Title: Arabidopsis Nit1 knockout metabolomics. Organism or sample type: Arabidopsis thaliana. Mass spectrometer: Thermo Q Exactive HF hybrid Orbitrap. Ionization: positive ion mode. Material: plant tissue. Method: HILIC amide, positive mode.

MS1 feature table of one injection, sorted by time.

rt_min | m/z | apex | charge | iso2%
1.70 | 160.0759 | 1.0e6 | 1 | -
1.70 | 151.0789 | 7.8e5 | 1 | -
1.70 | 539.1693 | 7.3e5 | - | -
1.70 | 381.1662 | 6.4e5 | 1 | -
1.70 | 114.0915 | 6.0e5 | 1 | -
1.70 | 163.1330 | 2.2e6 | - | -
1.71 | 370.0960 | 4.2e6 | 1 | 4
1.71 | 408.0518 | 8.0e5 | 1 | -
1.71 | 392.0778 | 6.2e5 | 1 | -
1.72 | 244.2274 | 1.8e6 | 1 | -
1.73 | 399.1513 | 6.7e5 | 1 | -
1.74 | 88.0758 | 3.6e6 | - | -
1.74 | 508.1543 | 1.0e6 | - | -
1.75 | 118.0653 | 1.7e6 | - | -
1.75 | 214.1019 | 6.4e5 | - | -
1.76 | 228.2325 | 1.5e6 | 1 | -
1.76 | 213.0639 | 7.8e5 | 1 | -
1.77 | 238.0996 | 3.6e6 | 1 | 31
1.77 | 146.0603 | 1.5e6 | 1 | -
1.77 | 360.0485 | 1.4e6 | 1 | 7
1.77 | 259.0483 | 1.1e6 | 1 | 7
1.77 | 509.1608 | 7.2e5 | - | -
1.77 | 229.0376 | 7.1e5 | 1 | 9
1.78 | 214.2530 | 3.7e6 | 1 | -
1.78 | 243.0743 | 8.0e5 | 1 | -
1.78 | 176.0708 | 7.9e5 | 1 | -
1.79 | 401.1382 | 9.2e5 | 1 | -
1.79 | 510.1697 | 6.7e5 | 1 | -
1.79 | 75.0554 | 6.1e5 | - | -
1.82 | 335.1605 | 1.2e6 | 1 | -
1.82 | 248.0781 | 5.4e5 | 1 | -
1.83 | 220.1368 | 1.0e6 | 1 | -
1.83 | 372.3477 | 6.2e5 | 1 | -
1.83 | 480.1593 | 5.3e5 | 1 | -
1.84 | 342.1045 | 4.1e6 | 1 | 8
1.84 | 116.0708 | 1.9e6 | - | -
1.84 | 575.1767 | 9.8e5 | 1 | 7
1.84 | 364.0864 | 6.9e5 | 1 | 11
1.85 | 189.0946 | 5.7e5 | 1 | -
1.86 | 88.0758 | 3.5e6 | - | -
1.87 | 163.1330 | 2.1e6 | - | -
1.90 | 92.0370 | 9.2e5 | - | -
1.90 | 387.2018 | 7.9e5 | 1 | -
1.90 | 813.2582 | 6.3e5 | - | -
1.90 | 200.2011 | 5.9e5 | 1 | -
1.90 | 829.2324 | 5.8e5 | 1 | 18
1.92 | 114.0915 | 5.0e5 | - | -
1.92 | 144.9823 | 4.6e6 | - | -
1.92 | 137.0632 | 2.7e6 | 1 | 5
1.92 | 131.0526 | 1.4e6 | - | -
1.95 | 349.0755 | 1.5e6 | 1 | 10
1.95 | 278.1504 | 5.2e5 | 1 | -
1.95 | 125.0711 | 5.0e5 | - | -
1.96 | 122.0965 | 2.3e6 | 1 | -
1.98 | 131.0527 | 4.1e6 | 1 | 4
1.98 | 235.1808 | 3.4e6 | 1 | -
1.98 | 253.0644 | 3.4e6 | 1 | 4
1.98 | 168.0657 | 2.9e6 | 1 | -
1.98 | 365.0494 | 1.6e6 | 1 | 17
1.98 | 116.0707 | 1.4e6 | - | -
1.98 | 103.0577 | 1.4e6 | 1 | -
1.98 | 327.0934 | 6.3e5 | - | -
1.98 | 372.1514 | 5.6e5 | - | -
1.98 | 633.2927 | 5.1e5 | 1 | -
1.99 | 384.1328 | 1.2e6 | 1 | -
1.99 | 303.1343 | 1.1e6 | 1 | -
1.99 | 150.0551 | 8.2e5 | - | -
2.00 | 116.0708 | 1.4e6 | 1 | -
2.03 | 180.1021 | 2.8e6 | 1 | -
2.03 | 214.0803 | 6.8e5 | - | -
2.04 | 144.1749 | 2.1e6 | 1 | -
2.04 | 91.0544 | 1.1e6 | - | -
2.04 | 214.0778 | 7.3e5 | - | -
2.04 | 99.0918 | 9.2e5 | - | -
2.05 | 118.0652 | 4.3e6 | 1 | -
2.05 | 147.0442 | 3.5e6 | 1 | -
2.05 | 161.0632 | 1.2e6 | 1 | -
2.05 | 370.0958 | 8.3e5 | 1 | -
2.05 | 129.1023 | 5.2e5 | - | -
2.06 | 118.0653 | 4.6e6 | 1 | -
2.06 | 535.1816 | 2.6e6 | 1 | -
2.06 | 109.0432 | 2.3e6 | - | -
2.06 | 808.3031 | 2.2e6 | 1 | -
2.06 | 130.1592 | 2.0e6 | - | -
2.06 | 137.0599 | 1.8e6 | - | -
2.06 | 109.0456 | 1.3e6 | - | -
2.06 | 179.0740 | 1.1e6 | - | -
2.06 | 419.1555 | 1.1e6 | 1 | -
2.06 | 179.0703 | 7.6e5 | 1 | -
2.06 | 119.0493 | 6.1e5 | - | -
2.06 | 341.1204 | 5.8e5 | - | -
2.07 | 127.1231 | 1.1e6 | - | -
2.07 | 200.1470 | 5.7e5 | - | -
2.08 | 91.0544 | 2.8e6 | - | -
2.08 | 133.1013 | 2.6e6 | - | -
2.09 | 137.0963 | 2.9e6 | - | -
2.10 | 316.1394 | 1.8e6 | 1 | -
2.10 | 202.1262 | 1.0e6 | - | -
2.10 | 350.2180 | 5.8e5 | 1 | -
2.11 | 207.0767 | 2.1e6 | 1 | -
2.11 | 155.0704 | 1.2e6 | - | -
2.11 | 135.0806 | 6.6e5 | - | -
2.11 | 247.1543 | 5.6e5 | - | -
2.11 | 336.1645 | 5.4e5 | - | -
2.11 | 420.2233 | 5.1e5 | - | -
2.11 | 86.0602 | 5.1e5 | - | -
2.11 | 234.1525 | 4.9e5 | - | -
2.12 | 224.0768 | 4.0e6 | - | -
2.12 | 388.2335 | 1.9e6 | 1 | -
2.13 | 330.1043 | 3.3e6 | 1 | 9
2.13 | 117.0370 | 2.5e6 | 1 | 5
2.13 | 146.0603 | 2.4e6 | 1 | -
2.13 | 335.1605 | 2.1e6 | - | -
2.13 | 398.1386 | 1.7e6 | - | -
2.13 | 182.0814 | 9.0e5 | - | -
2.13 | 220.0818 | 8.8e5 | - | -
2.13 | 409.1629 | 8.3e5 | 1 | -
2.13 | 416.2648 | 7.3e5 | 1 | -
2.13 | 308.1131 | 6.7e5 | - | -
2.13 | 146.0813 | 6.1e5 | - | -
2.13 | 292.1182 | 5.8e5 | - | -
2.13 | 325.1397 | 5.8e5 | - | -
2.13 | 416.3740 | 5.1e5 | - | -
2.13 | 351.0337 | 4.9e5 | - | -
2.14 | 369.1912 | 4.1e6 | 1 | -
2.14 | 364.1970 | 3.8e6 | 1 | -
2.14 | 188.1284 | 3.5e6 | - | -
2.14 | 141.0040 | 2.5e6 | - | -
2.14 | 118.0652 | 2.4e6 | - | -
2.14 | 183.0654 | 1.9e6 | 1 | 12
2.14 | 323.1241 | 9.8e5 | - | -
2.14 | 142.1228 | 9.7e5 | - | -
2.14 | 156.1021 | 8.3e5 | - | -
2.14 | 124.0871 | 6.9e5 | - | -
2.14 | 296.1707 | 6.0e5 | - | -
2.14 | 306.0976 | 5.6e5 | - | -
2.14 | 241.1073 | 4.9e5 | - | -
2.15 | 402.3583 | 4.6e6 | 1 | 3
2.18 | 323.0884 | 7.3e5 | - | -
2.19 | 165.1276 | 4.5e6 | 1 | -
2.19 | 342.1045 | 4.0e6 | 1 | 10
2.19 | 285.1337 | 1.5e6 | 1 | -
2.19 | 425.1577 | 1.4e6 | 1 | -
2.19 | 330.1914 | 1.4e6 | - | -
2.19 | 145.0497 | 1.3e6 | - | -
2.19 | 97.0286 | 1.1e6 | - | -
2.19 | 85.0285 | 1.0e6 | - | -
2.19 | 127.0392 | 8.5e5 | - | -
2.19 | 350.1814 | 8.4e5 | - | -
2.19 | 105.0701 | 7.8e5 | - | -
2.19 | 324.0933 | 7.0e5 | 1 | -
2.19 | 205.0710 | 6.8e5 | - | -
2.19 | 123.0442 | 6.1e5 | - | -
2.19 | 179.1433 | 5.6e5 | - | -
2.19 | 174.1127 | 5.4e5 | - | -
2.19 | 125.0963 | 5.0e5 | - | -
2.19 | 387.2018 | 4.5e6 | 1 | 3
2.19 | 223.0539 | 3.5e6 | 1 | 5
2.19 | 189.1276 | 3.1e6 | 1 | -
2.19 | 183.1382 | 2.5e6 | 1 | -
2.19 | 107.0857 | 2.2e6 | 1 | -
2.19 | 285.0973 | 2.1e6 | 1 | -
2.19 | 147.1170 | 1.9e6 | 1 | -
2.19 | 180.0868 | 1.7e6 | 1 | -
2.19 | 149.0963 | 1.5e6 | - | -
2.19 | 167.1069 | 1.5e6 | 1 | -
2.19 | 123.0806 | 1.4e6 | - | -
2.19 | 155.1544 | 1.3e6 | - | -
2.19 | 432.2596 | 1.1e6 | 1 | -
2.19 | 409.1837 | 8.6e5 | 1 | -
2.19 | 121.1013 | 8.1e5 | - | -
2.19 | 151.0755 | 5.7e5 | - | -
2.19 | 192.1055 | 5.4e5 | - | -
2.19 | 323.0532 | 5.1e5 | - | -
2.22 | 88.0758 | 3.3e6 | - | -
2.22 | 374.3271 | 5.8e5 | - | -
2.23 | 133.1013 | 3.1e6 | 1 | -
2.23 | 561.1611 | 3.0e6 | 1 | 7
2.23 | 137.0963 | 2.3e6 | 1 | -
2.23 | 404.1557 | 2.0e6 | 1 | -
2.23 | 399.1519 | 1.9e6 | 1 | -
2.23 | 310.1322 | 1.7e6 | 1 | -
2.23 | 103.9557 | 1.6e6 | - | -
2.23 | 136.0619 | 1.4e6 | - | -
2.23 | 92.0370 | 1.3e6 | - | -
2.23 | 480.1592 | 1.1e6 | 1 | -
2.23 | 243.0862 | 7.8e5 | - | -
2.23 | 280.1395 | 7.6e5 | - | -
2.23 | 148.0792 | 7.0e5 | - | -
2.23 | 479.1516 | 6.4e5 | - | -
2.23 | 437.1217 | 6.2e5 | 1 | -
2.23 | 101.0599 | 6.0e5 | - | -
2.23 | 207.1020 | 5.9e5 | - | -
2.23 | 245.1024 | 5.9e5 | - | -
2.23 | 153.0912 | 5.7e5 | - | -
2.23 | 266.0333 | 5.7e5 | - | -
2.23 | 352.1970 | 5.4e5 | 1 | -
2.23 | 421.1476 | 5.0e5 | - | -
2.24 | 121.9663 | 1.2e6 | - | -
2.24 | 105.9539 | 7.2e5 | - | -
